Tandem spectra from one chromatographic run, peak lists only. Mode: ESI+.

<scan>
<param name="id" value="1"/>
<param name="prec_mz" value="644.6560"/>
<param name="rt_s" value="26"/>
<MZ>240.8659 139.9153 341.8173</MZ>
<I>100.0 49.7 24.9</I>
</scan>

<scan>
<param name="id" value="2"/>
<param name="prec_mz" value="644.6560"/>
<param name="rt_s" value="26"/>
<MZ>240.8658 139.9148 341.8178</MZ>
<I>100.0 37.9 20.0</I>
</scan>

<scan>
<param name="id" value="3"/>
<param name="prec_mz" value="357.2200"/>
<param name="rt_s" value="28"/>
<MZ>229.1568 142.0851 84.0826 230.1611 124.0815 152.0718 124.0735 229.1690 241.1731 170.0774 143.0875 259.1634 129.1013 242.1525 123.0872 241.0739 155.0827 125.0797 224.0961 139.0807 295.0961 195.0489</MZ>
<I>100.0 71.4 47.6 35.4 34.0 27.6 22.3 21.5 20.4 19.1 18.3 18.2 18.0 18.0 16.7 15.3 15.0 14.8 14.7 14.4 14.4 14.1</I>
</scan>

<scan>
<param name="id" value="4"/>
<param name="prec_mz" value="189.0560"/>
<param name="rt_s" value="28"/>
<MZ>102.0540 56.0513 85.0292 130.0532 85.0244 74.0589 70.0689 172.1131 84.0871 58.0668 112.0815 56.0443 144.0838 100.0479 135.0340 72.0774 58.0713 121.0506 144.0432 83.0595 70.0615 84.0477</MZ>
<I>100.0 38.8 21.1 19.8 18.7 16.2 15.4 15.2 13.6 12.7 12.1 11.3 10.5 10.3 9.9 9.8 9.7 9.7 9.4 9.4 9.2 8.6</I>
</scan>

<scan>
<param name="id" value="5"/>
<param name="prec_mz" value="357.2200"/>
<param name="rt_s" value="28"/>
<MZ>229.1533 142.0876 152.0674 152.0757 70.0682 230.1081 84.0793 242.1490 340.1861 124.0713 268.1289 156.0651 154.0939 132.0678 170.0790 241.1558 84.0852 72.0808 312.1722 84.0915 129.1025 245.1098</MZ>
<I>100.0 37.2 32.1 26.4 24.0 24.0 23.4 22.0 19.2 16.9 16.5 15.9 14.9 13.9 12.6 12.4 12.1 12.1 12.0 11.8 11.6 11.6</I>
</scan>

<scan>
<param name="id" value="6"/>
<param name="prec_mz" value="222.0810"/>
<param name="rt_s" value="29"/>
<MZ>135.0446 91.0542 107.0509 118.0406 119.0486 91.0613 107.0573 90.0513 124.0411 124.0350 90.0438 141.0679 122.0613 205.0998 119.0897 136.0448 89.0366 176.0762</MZ>
<I>100.0 59.5 55.5 55.3 48.3 19.1 14.8 11.6 11.1 9.4 6.7 6.6 5.7 5.2 5.0 4.7 4.4 4.4</I>
</scan>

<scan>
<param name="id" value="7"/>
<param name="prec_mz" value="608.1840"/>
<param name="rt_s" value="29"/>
<MZ>273.0610 219.0521 115.0392 211.0592 229.0729 255.0475 291.0741 217.0670 85.0294 97.0274 265.0938 217.0765 133.0492 309.0861 97.0348 157.0490 141.0211 218.0730 229.0633 199.0570 139.0441 309.0683</MZ>
<I>100.0 98.6 85.7 78.7 70.4 48.5 46.3 40.5 38.8 38.7 35.9 31.7 30.7 29.0 23.4 20.2 19.7 18.0 16.3 16.3 16.1 15.5</I>
</scan>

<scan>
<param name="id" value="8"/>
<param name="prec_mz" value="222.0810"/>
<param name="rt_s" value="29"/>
<MZ>135.0440 118.0407 91.0532 107.0497 119.0492 135.0511 124.0382 79.0559 124.0459 141.0660 90.0451 92.0597 136.0652 136.0549 121.0521</MZ>
<I>100.0 69.4 60.1 59.1 42.0 39.5 19.0 13.4 10.5 9.2 8.0 6.1 5.8 4.9 4.1</I>
</scan>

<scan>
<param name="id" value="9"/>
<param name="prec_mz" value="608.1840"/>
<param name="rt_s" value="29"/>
<MZ>115.0382 273.0623 97.0306 211.0590 265.0926 309.0819 309.0985 219.0493 255.0445 424.1130 291.0700 231.0561 229.0744 141.0197 116.0774 157.0470 255.0567 217.0773 464.1197 230.0728 135.0308 219.0632</MZ>
<I>100.0 84.9 75.2 57.8 48.7 41.2 37.6 33.1 32.1 24.1 22.7 22.2 20.5 20.0 18.1 18.1 17.8 16.4 15.6 14.0 13.7 12.9</I>
</scan>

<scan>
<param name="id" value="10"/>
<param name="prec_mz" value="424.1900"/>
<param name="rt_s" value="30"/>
<MZ>244.1543 406.2056 226.1437 245.1577 407.2106 262.1637</MZ>
<I>100.0 35.0 10.3 8.7 4.9 4.2</I>
</scan>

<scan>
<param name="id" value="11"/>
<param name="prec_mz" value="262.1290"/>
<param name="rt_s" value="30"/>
<MZ>244.1547 130.0487 144.0658 97.0270 130.0554 245.1576 127.0410 97.0336 112.1125 226.1422 162.0746 96.0442 115.0435</MZ>
<I>100.0 25.3 23.6 16.6 10.6 9.8 7.8 7.5 7.3 6.2 6.0 5.3 5.2</I>
</scan>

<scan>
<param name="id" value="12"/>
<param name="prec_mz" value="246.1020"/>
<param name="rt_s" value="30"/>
<MZ>85.0293 81.0710 124.0882 79.0601 98.0930 200.1239 84.0473 102.0585 114.0887 102.0521 116.1094 130.0503 182.1199 98.1025 200.1383 72.0806 148.0890 100.1128 215.0540 141.0758 157.0782 100.0753</MZ>
<I>100.0 66.4 37.4 17.7 12.2 11.9 11.5 10.8 10.5 10.2 9.1 9.0 8.7 8.6 8.3 7.9 7.4 7.0 6.8 6.5 6.5 6.3</I>
</scan>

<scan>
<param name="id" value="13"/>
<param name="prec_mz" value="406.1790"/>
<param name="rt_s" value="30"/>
<MZ>244.1539 245.1579 226.1443 144.0651 162.0767</MZ>
<I>100.0 10.3 9.5 6.4 5.5</I>
</scan>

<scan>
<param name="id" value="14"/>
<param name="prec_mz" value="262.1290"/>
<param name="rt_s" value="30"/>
<MZ>244.1539 130.0501 144.0671 97.0295 245.1588 162.0756 226.1441 115.0397 96.0429 112.1120 127.0392</MZ>
<I>100.0 23.0 22.1 18.0 10.4 8.9 8.3 7.4 7.0 6.8 6.8</I>
</scan>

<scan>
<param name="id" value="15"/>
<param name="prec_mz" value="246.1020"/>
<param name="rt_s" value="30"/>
<MZ>85.0293 81.0710 200.1320 102.0572 116.1081 148.0880 82.0795 84.0474 81.0769 116.1007 132.0688 77.0393 124.0849 186.1372 114.0899 100.0746 102.0499 127.0435 147.0947 124.0916 101.1154 101.1216</MZ>
<I>100.0 83.2 49.3 45.1 41.8 34.4 32.7 30.9 25.1 24.0 23.8 22.7 21.1 20.2 19.9 18.0 16.7 15.8 15.8 15.5 15.0 14.4</I>
</scan>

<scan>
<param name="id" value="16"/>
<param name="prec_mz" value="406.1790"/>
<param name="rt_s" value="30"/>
<MZ>244.1547 245.1554 226.1439</MZ>
<I>100.0 10.7 9.5</I>
</scan>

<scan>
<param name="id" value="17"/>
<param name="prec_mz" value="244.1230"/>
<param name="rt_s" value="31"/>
<MZ>97.0290 96.0443 100.1099 114.0943 127.0407 100.1189 115.0396 144.0629 83.0877 114.0881 226.1513 226.1397 111.0424 144.0691 162.0791 125.0751 112.1130 138.0542 102.0533 194.0467 80.0510 138.0231</MZ>
<I>100.0 54.1 46.9 38.3 29.7 29.0 28.6 28.4 27.1 22.6 22.5 20.6 19.2 17.9 16.6 15.0 14.4 12.1 12.0 11.1 10.8 10.6</I>
</scan>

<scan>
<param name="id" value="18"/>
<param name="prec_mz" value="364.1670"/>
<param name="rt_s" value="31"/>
<MZ>214.1428 346.1893 232.1575 281.1621 196.1377 187.1030 233.1620 172.1418</MZ>
<I>100.0 29.7 17.2 6.2 5.0 4.3 4.3 4.0</I>
</scan>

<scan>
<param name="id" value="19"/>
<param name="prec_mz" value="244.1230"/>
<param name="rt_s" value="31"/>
<MZ>97.0305 96.0455 100.1145 115.0379 162.0784 127.0386 114.0906 144.0629 126.0553 154.0742 226.1445 145.0521 116.0656 111.0459 139.0410 162.0896 98.9827 154.1269 79.0588 70.0645 102.0544 98.0570</MZ>
<I>100.0 69.2 55.3 36.9 32.8 28.2 24.7 24.1 23.3 16.7 14.3 14.3 13.0 12.8 12.5 12.5 12.3 11.9 11.5 10.8 10.3 10.3</I>
</scan>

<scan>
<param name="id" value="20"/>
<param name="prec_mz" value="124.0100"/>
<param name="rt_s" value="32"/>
<MZ>78.0336 80.0496 78.0394 80.0560 106.0346 79.0434 92.0531 106.0252 60.9863 96.0648 81.0475 95.0634 107.0772 109.0542 81.0538 96.0467</MZ>
<I>100.0 57.0 21.5 20.9 19.7 12.0 11.7 10.4 7.5 6.9 6.4 6.1 5.6 5.3 5.1 4.8</I>
</scan>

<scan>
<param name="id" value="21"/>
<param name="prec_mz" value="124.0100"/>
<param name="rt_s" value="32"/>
<MZ>78.0352 77.0421 80.0484 93.0515 80.0523 81.0543 95.0651 79.0526 108.0387 70.0656 81.0698 81.0760 82.0769 79.0376 91.0508 107.0307 95.0574 106.0262 108.0838</MZ>
<I>100.0 22.0 20.6 17.8 14.6 14.5 14.5 12.0 9.9 7.5 6.9 6.3 6.3 6.0 6.0 5.7 5.4 5.4 5.4</I>
</scan>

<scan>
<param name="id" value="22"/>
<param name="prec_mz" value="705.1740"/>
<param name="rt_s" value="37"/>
<MZ>705.1783 623.0612 245.1608 248.1020 435.9828 601.8680 212.0795 507.7764</MZ>
<I>100.0 7.8 7.6 5.8 5.2 5.0 4.1 4.1</I>
</scan>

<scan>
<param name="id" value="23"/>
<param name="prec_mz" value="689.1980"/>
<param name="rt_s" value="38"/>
<MZ>689.2076 408.9433 522.4810 644.0873 626.0021 374.0915 360.9703</MZ>
<I>100.0 16.7 8.4 5.7 4.8 4.3 4.1</I>
</scan>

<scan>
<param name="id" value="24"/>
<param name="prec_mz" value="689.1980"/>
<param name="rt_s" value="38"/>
<MZ>689.2079 366.1382 406.1133 356.0609 459.2034 496.9049 676.9153 555.9404</MZ>
<I>100.0 7.4 4.7 4.5 4.5 4.5 4.5 4.3</I>
</scan>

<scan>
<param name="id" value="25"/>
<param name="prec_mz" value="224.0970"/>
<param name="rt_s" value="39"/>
<MZ>93.0701 91.0542 77.0388 79.0539 121.0639 121.0740 94.0767 165.0621 165.0482 119.0454 103.0542 224.1005 92.0582 149.0797 179.0804 208.0893 58.0613 94.0700 177.0725 168.0023 182.9008 138.9158</MZ>
<I>100.0 98.9 60.6 53.8 23.9 21.3 14.9 14.3 10.2 9.8 9.6 9.3 8.0 8.0 6.3 5.7 5.4 5.0 4.8 4.6 4.6 4.3</I>
</scan>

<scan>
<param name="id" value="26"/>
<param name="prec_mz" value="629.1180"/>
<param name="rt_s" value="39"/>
<MZ>322.0982 611.2671 379.0471 139.9195 404.9985 233.1572 324.9592 232.1586 374.9264</MZ>
<I>100.0 100.0 80.5 73.2 68.3 61.0 58.5 53.7 43.9</I>
</scan>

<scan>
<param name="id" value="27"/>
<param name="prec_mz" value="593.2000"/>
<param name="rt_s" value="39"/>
<MZ>429.1406 429.1613 328.9348 475.0333 464.8378 348.0765 494.2336 420.8990 447.1607 359.1102 390.1263</MZ>
<I>100.0 52.0 51.0 48.9 44.8 25.0 25.0 21.9 20.8 18.7 18.7</I>
</scan>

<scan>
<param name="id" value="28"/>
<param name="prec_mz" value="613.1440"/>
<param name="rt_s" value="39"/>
<MZ>613.1425 305.0853 541.1629 445.0898 505.8115 448.0373 437.1461 515.9240 299.1097 306.0839 532.1619 420.9228</MZ>
<I>100.0 13.4 13.2 12.4 11.6 6.8 5.5 5.5 5.3 5.3 5.3 4.7</I>
</scan>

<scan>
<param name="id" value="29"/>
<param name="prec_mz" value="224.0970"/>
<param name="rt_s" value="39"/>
<MZ>93.0708 91.0556 77.0412 79.0546 121.0651 94.0753 103.0592 114.9528 103.0518 77.0504 94.0828 122.0656 58.0637</MZ>
<I>100.0 84.2 43.0 29.3 27.1 14.9 10.8 8.1 7.1 6.6 6.6 6.2 5.0</I>
</scan>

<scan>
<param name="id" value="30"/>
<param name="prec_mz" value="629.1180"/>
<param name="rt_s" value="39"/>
<MZ>341.7882 245.0813 292.1537 457.0350 583.9833 447.8626 584.0053 370.1160 163.0537 371.0330 531.0454</MZ>
<I>100.0 97.8 77.8 53.3 48.9 46.7 46.7 44.5 42.2 40.0 40.0</I>
</scan>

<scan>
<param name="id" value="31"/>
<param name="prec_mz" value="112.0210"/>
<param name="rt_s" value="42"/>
<MZ>95.0249 94.0416 95.0324 94.0290 66.0391 96.0249 69.0468 68.0131 67.0294</MZ>
<I>100.0 14.9 14.7 8.2 7.8 6.3 4.6 4.3 4.2</I>
</scan>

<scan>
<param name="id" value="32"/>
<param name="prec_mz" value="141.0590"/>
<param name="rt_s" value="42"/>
<MZ>82.0402 85.0534 85.0484 57.0484 99.0668</MZ>
<I>100.0 28.7 18.4 12.3 8.4</I>
</scan>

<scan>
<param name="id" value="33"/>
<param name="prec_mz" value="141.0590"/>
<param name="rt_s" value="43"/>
<MZ>82.0390 85.0537 82.0453 99.0697 68.0231 99.0615 96.0856 60.0585 57.0493 83.0449 100.0732 98.0311</MZ>
<I>100.0 63.7 41.0 21.6 13.5 11.3 10.5 8.9 8.6 8.4 5.0 4.3</I>
</scan>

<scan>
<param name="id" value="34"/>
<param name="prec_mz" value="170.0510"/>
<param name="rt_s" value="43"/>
<MZ>134.0601 77.0407 134.0708 79.0558 96.0839 124.0754 106.0666 110.0983 124.0811 94.0627 80.0508</MZ>
<I>100.0 17.2 16.8 12.8 12.4 8.6 8.6 8.2 6.7 6.7 4.1</I>
</scan>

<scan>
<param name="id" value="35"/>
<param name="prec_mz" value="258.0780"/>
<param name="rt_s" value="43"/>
<MZ>84.0429 84.0502 130.0508 130.0454 126.0629 111.0411 131.0623 107.0191 122.0634 85.0489 153.0384 101.0689 102.0538 129.0653 167.0786 117.0767 131.1251 122.0562 111.9626 139.0436 155.0182 249.9649</MZ>
<I>100.0 77.2 61.4 21.6 15.6 13.8 11.1 10.7 10.2 9.1 8.0 7.4 7.3 6.9 6.2 6.0 5.3 5.1 4.9 4.9 4.5 4.5</I>
</scan>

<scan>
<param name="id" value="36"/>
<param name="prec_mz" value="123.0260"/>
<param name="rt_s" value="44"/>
<MZ>80.0518 80.0462 78.0319 78.0387 77.0389 96.0428 79.0401 78.0256 106.0693 51.0246 106.0306 81.0687 81.0544 94.0615 79.0557</MZ>
<I>100.0 74.8 51.2 32.0 15.8 11.4 10.8 8.9 7.1 6.6 6.3 5.5 5.3 5.0 4.8</I>
</scan>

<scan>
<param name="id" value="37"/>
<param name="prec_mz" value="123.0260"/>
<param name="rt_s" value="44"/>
<MZ>80.0504 80.0564 78.0324 81.0538 77.0401 106.0292 93.0516 78.0388 105.0478 92.0526</MZ>
<I>100.0 17.2 16.8 14.1 10.4 9.1 8.4 5.9 4.2 4.0</I>
</scan>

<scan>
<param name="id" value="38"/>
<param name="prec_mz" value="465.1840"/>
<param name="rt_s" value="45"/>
<MZ>303.1563 235.1116 274.9853 238.1041 130.0697 250.1068 257.1560 98.0608 232.0774 323.0974 446.9778 127.0414 271.9459 295.0645 353.1514 304.1576 401.1838 447.1631 307.1167 186.0753 373.1717 235.0969</MZ>
<I>100.0 32.8 21.2 17.6 14.6 14.3 13.7 11.0 10.2 10.2 9.9 9.0 8.4 8.4 7.8 7.5 7.5 6.9 6.6 6.3 6.0 5.7</I>
</scan>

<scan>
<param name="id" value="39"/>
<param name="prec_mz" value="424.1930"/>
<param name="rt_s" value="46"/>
<MZ>244.1555 406.2166 245.1633 187.0961 364.2100 342.9991 264.0951 323.8200 116.0130 307.1759 233.0273 406.1873</MZ>
<I>100.0 41.0 15.4 6.5 5.4 5.1 4.7 4.7 4.4 4.2 4.1 4.1</I>
</scan>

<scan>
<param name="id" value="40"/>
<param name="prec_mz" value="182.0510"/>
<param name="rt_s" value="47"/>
<MZ>91.0570 119.0507 77.0437 55.9379 97.9694 107.0555 147.0518 119.0584 117.0626 136.0737 136.1080 118.0725 136.0799 95.0583 122.0650 123.0389 99.0567 107.0770 119.0227 149.0526 95.0463 118.0589</MZ>
<I>100.0 40.6 18.3 17.5 10.9 8.6 8.1 6.8 6.3 6.1 5.8 5.6 5.4 5.3 5.3 5.3 5.1 5.1 5.1 5.1 4.8 4.6</I>
</scan>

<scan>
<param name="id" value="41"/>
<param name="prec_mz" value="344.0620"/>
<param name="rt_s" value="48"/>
<MZ>326.0891 225.0728 326.0785 118.0864 116.1082 327.0766 98.1019 269.0694 280.0841 280.0648 197.0365 257.1227 171.0575 241.0617 298.0930 114.9884 169.0640 179.0902 153.0677 242.0682 280.1920 132.0430</MZ>
<I>100.0 80.0 76.9 63.5 48.6 38.6 38.2 36.0 32.5 30.1 25.4 24.3 20.6 20.6 19.0 15.3 15.3 15.3 14.3 14.3 13.8 13.2</I>
</scan>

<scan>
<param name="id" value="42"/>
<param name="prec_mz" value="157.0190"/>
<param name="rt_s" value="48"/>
<MZ>111.0493 111.0423 111.0381 99.0158 83.0098 116.9811 71.0116 85.0705 71.0153 81.0712 140.1403 83.9577 111.1249 112.0456 77.0349 83.0512 85.0306 94.0443 109.0263</MZ>
<I>100.0 89.1 40.2 15.7 7.0 7.0 6.2 6.2 5.9 5.9 5.9 5.6 5.3 5.3 5.1 5.1 5.1 5.1 5.1</I>
</scan>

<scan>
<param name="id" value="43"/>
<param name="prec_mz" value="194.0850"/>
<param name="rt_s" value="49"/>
<MZ>135.0462 107.0514 77.0421 161.9899 177.0127 66.0364 106.0290 74.0227 83.0620 108.0554 156.9998 120.0588 125.0757 79.0581 117.0597 108.0493 94.0060 162.0159</MZ>
<I>100.0 85.6 10.6 10.2 9.6 8.4 8.3 6.5 6.5 6.5 6.1 5.7 5.7 4.7 4.7 4.7 4.5 4.3</I>
</scan>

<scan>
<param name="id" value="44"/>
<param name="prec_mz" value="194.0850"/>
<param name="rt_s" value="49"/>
<MZ>135.0471 107.0493 161.9953 107.0564 149.0843 81.0722 136.0529 136.0724 107.0261 108.9615 135.0934 95.0496 83.0649 110.0564 139.0890 133.0930 137.0721 148.1146 109.0277 151.0444 106.0068 133.9974</MZ>
<I>100.0 85.8 35.2 31.9 8.7 7.6 7.2 7.0 6.6 6.1 5.9 5.7 5.5 5.3 5.3 5.1 5.1 5.1 4.9 4.4 4.2 4.2</I>
</scan>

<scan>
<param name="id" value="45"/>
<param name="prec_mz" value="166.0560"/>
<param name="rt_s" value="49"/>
<MZ>121.0900 84.9592 120.0837 122.0980 106.0661 95.0542 70.0683 151.0667 106.0729 131.0308 120.0758 107.0740 123.0754 148.0735 135.0336</MZ>
<I>100.0 36.6 30.8 17.4 10.3 8.5 8.2 8.0 7.8 7.0 6.7 6.4 5.7 5.7 4.2</I>
</scan>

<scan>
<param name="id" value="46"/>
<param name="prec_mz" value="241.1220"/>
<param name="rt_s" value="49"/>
<MZ>126.0678 128.1036 84.0809 197.1032 196.0957 142.9188 79.0535 99.0515 165.1031 137.0229 136.9373 144.1007 195.0975 213.1644 85.8882 86.0056 99.0246 125.0441 107.0440 128.0365 128.1140 168.1090</MZ>
<I>100.0 64.9 60.5 44.0 41.8 37.4 36.3 34.1 29.7 28.6 27.5 27.5 27.5 26.4 24.2 23.1 23.1 23.1 22.0 22.0 22.0 22.0</I>
</scan>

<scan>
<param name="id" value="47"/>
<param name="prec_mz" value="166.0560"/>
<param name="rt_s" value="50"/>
<MZ>121.0902 120.0822 121.0824 84.9619 84.9558 103.0567 106.0623 149.0759 120.0441 149.0452 121.0318 138.0821 96.0601 106.0384</MZ>
<I>100.0 43.7 25.6 17.1 10.6 7.9 6.7 5.9 5.5 5.3 4.8 4.4 4.2 4.1</I>
</scan>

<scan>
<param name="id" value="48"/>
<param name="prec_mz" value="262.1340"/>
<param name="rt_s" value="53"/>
<MZ>244.1561 144.0672 245.1593 226.1488 96.0436 97.0304 162.0815 127.0392 112.1108 96.0532 115.0373 114.0634 81.0379 102.0573</MZ>
<I>100.0 28.5 24.0 13.9 11.6 11.6 8.6 8.0 6.1 5.8 5.7 5.5 5.2 4.1</I>
</scan>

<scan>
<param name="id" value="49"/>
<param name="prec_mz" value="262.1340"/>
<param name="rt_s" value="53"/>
<MZ>244.1543 130.0516 144.0667 245.1585 97.0360 97.0278 115.0393 226.1501 96.0422 127.0413 96.0494 112.1115 73.0369 245.1514</MZ>
<I>100.0 24.1 19.4 13.3 12.5 12.0 10.5 8.9 8.9 5.9 5.9 5.7 5.4 4.8</I>
</scan>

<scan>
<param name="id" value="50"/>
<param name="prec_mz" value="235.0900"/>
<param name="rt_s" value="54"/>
<MZ>110.0713 162.1084 97.0805 138.0585 121.0862 99.0278 83.0671 132.0687 120.9622 116.0082 70.0656 172.0134 125.0757 81.0498 79.0555 93.0453 95.0623 178.0829 132.9538 164.1093 136.0610 147.9068</MZ>
<I>100.0 21.3 14.7 12.9 12.7 11.9 11.6 11.4 10.4 9.6 9.1 8.4 7.6 7.3 6.6 6.1 5.8 5.6 5.1 5.1 4.6 4.6</I>
</scan>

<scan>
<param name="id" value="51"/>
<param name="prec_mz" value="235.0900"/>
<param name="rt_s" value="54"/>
<MZ>110.0742 93.0472 208.1418 135.0452 88.9960 175.0943 70.0664 123.0560 138.0646 95.0889 138.0923 189.1144 132.0576 154.0767 162.1045</MZ>
<I>100.0 12.8 11.5 6.2 5.8 5.6 5.5 5.1 5.1 4.9 4.7 4.4 4.2 4.0 4.0</I>
</scan>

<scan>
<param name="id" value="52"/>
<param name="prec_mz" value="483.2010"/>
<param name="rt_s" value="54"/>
<MZ>126.0674 425.8237 127.0701 154.0354 329.9737 386.2253 392.1720 366.9391 259.0359 170.9098 362.9121 364.7985 394.1021</MZ>
<I>100.0 20.1 10.5 10.0 6.7 6.2 5.3 5.0 4.5 4.3 4.3 4.3 4.3</I>
</scan>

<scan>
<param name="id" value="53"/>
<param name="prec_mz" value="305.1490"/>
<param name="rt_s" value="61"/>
<MZ>118.0891 118.0821 229.0678 164.0058 132.0505 144.0622 108.0444 207.0187 132.0626 112.1118 120.0554 240.9890 275.0839 95.0865 97.0276 107.0499 270.1515 142.9426 248.8636 141.0297 146.0876 156.9454</MZ>
<I>100.0 55.2 10.9 10.7 9.5 7.3 6.8 6.8 6.6 6.3 5.1 5.1 5.1 4.9 4.9 4.9 4.9 4.6 4.6 4.4 4.4 4.4</I>
</scan>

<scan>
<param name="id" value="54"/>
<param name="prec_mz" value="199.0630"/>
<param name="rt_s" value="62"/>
<MZ>153.0884 111.0671 85.0500 110.0464 111.0621 154.0893 69.0429 85.0561</MZ>
<I>100.0 14.8 10.7 5.2 5.2 4.5 4.2 4.2</I>
</scan>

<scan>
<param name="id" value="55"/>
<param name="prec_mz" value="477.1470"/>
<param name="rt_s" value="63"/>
<MZ>346.1220 397.1450 459.1478 274.0687 244.0719 171.1084 274.1036 232.1082 285.0548 298.1469 340.0448 414.2077 416.1307 189.0875 230.1259 243.0845 312.9749 346.1069 352.1471 399.9424</MZ>
<I>100.0 89.8 89.8 75.5 61.2 57.1 55.1 49.0 49.0 42.8 42.8 40.8 40.8 38.8 38.8 38.8 36.7 36.7 36.7 36.7</I>
</scan>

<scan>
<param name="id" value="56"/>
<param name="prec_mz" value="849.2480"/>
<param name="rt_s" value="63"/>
<MZ>849.2491 718.4387 215.0559 658.0999 730.1035 679.9913 256.0030 683.1994</MZ>
<I>100.0 12.7 9.4 7.1 6.8 5.9 5.3 5.3</I>
</scan>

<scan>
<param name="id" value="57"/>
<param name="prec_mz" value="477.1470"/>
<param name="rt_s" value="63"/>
<MZ>346.1196 226.0788 274.0923 459.1544 226.0677 166.0592 256.0838 238.0721 282.1195 432.1915 281.0439 432.0726 388.1281 426.3901 174.0557 319.0677 270.0286 285.0611 323.0667 460.1542</MZ>
<I>100.0 35.8 35.8 30.5 19.2 18.2 16.0 15.0 15.0 12.8 11.8 11.8 11.2 11.2 10.7 10.7 9.6 9.6 9.6 9.6</I>
</scan>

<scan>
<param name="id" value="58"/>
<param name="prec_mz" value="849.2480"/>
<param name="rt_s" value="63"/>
<MZ>849.2484 831.2532 773.0591 302.9826 755.9406 762.7964</MZ>
<I>100.0 11.8 6.2 4.7 3.9 3.9</I>
</scan>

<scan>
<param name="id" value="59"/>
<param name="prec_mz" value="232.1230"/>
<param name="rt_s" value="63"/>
<MZ>214.1441 132.0717 114.0534 132.0629 85.0307 70.0684 83.0831 88.0446 110.0333 204.0784 96.0432 215.1418 85.0243 55.0570 88.0383 109.0287 122.0322 72.0458 214.1192 215.1072 86.0951 196.1333</MZ>
<I>100.0 60.6 54.5 23.9 22.3 21.6 19.9 18.8 15.6 11.4 11.1 11.1 10.9 10.5 9.9 9.1 8.8 8.5 8.5 8.5 7.9 7.9</I>
</scan>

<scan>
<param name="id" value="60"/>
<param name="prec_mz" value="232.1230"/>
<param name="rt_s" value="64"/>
<MZ>214.1455 215.1426 114.0535 85.0311 83.0845 132.0639 114.0625 72.0483 140.0723 86.0938 132.0724 97.0349 168.1363 68.9981 178.9881 128.0676 102.0586 105.0735 72.0442 60.0743 96.0745 142.0618</MZ>
<I>100.0 29.0 28.3 28.0 19.6 16.5 12.5 11.2 11.2 9.7 8.1 7.7 6.2 5.8 5.8 5.4 5.2 4.9 4.8 4.7 4.7 4.5</I>
</scan>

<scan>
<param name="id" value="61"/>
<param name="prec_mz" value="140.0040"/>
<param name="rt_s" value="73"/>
<MZ>122.0231 78.0350 98.9628 122.0340 108.0460 98.9721 80.0521 123.0283 57.9394 99.0953 66.0342 80.9465 94.0330 108.0407 80.9720 95.0502 98.9573 109.0468 51.0220</MZ>
<I>100.0 49.5 21.4 19.5 11.6 11.2 10.7 8.9 7.6 7.6 7.3 6.4 6.4 6.4 6.1 5.8 5.8 5.8 5.5</I>
</scan>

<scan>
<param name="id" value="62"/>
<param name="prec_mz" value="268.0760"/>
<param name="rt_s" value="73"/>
<MZ>136.0625 137.0634 224.0961 181.9678 152.0602 137.0498 177.0177 190.0471 233.1339 83.0844 119.0334 120.0803 137.0430 162.9799 135.0865 151.0509 204.0694</MZ>
<I>100.0 14.2 13.3 10.8 8.3 8.0 7.4 6.5 6.5 6.2 6.2 6.2 6.2 6.2 5.9 5.9 5.6</I>
</scan>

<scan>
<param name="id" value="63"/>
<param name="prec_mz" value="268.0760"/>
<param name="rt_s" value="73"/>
<MZ>136.0604 136.0714 92.0251 150.0979 119.0356 149.0780 140.1040 176.0535 222.1215 179.0638 120.0434 176.0612 99.0469 119.0494 142.9045 110.0362 208.0460 260.9766</MZ>
<I>100.0 73.3 12.2 11.0 10.1 6.1 5.6 5.6 5.6 5.4 4.9 4.9 4.7 4.7 4.7 4.5 4.2 4.2</I>
</scan>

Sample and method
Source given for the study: cover crops
Preparation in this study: Root exudates analyzed by UPLC coupled to Xevo G2-XS Q-TOF mass spectrometer in fast DDA mode.
This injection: material: root exudate
Project: CoverCrop RootExudates LCMS/MS DDA
Repository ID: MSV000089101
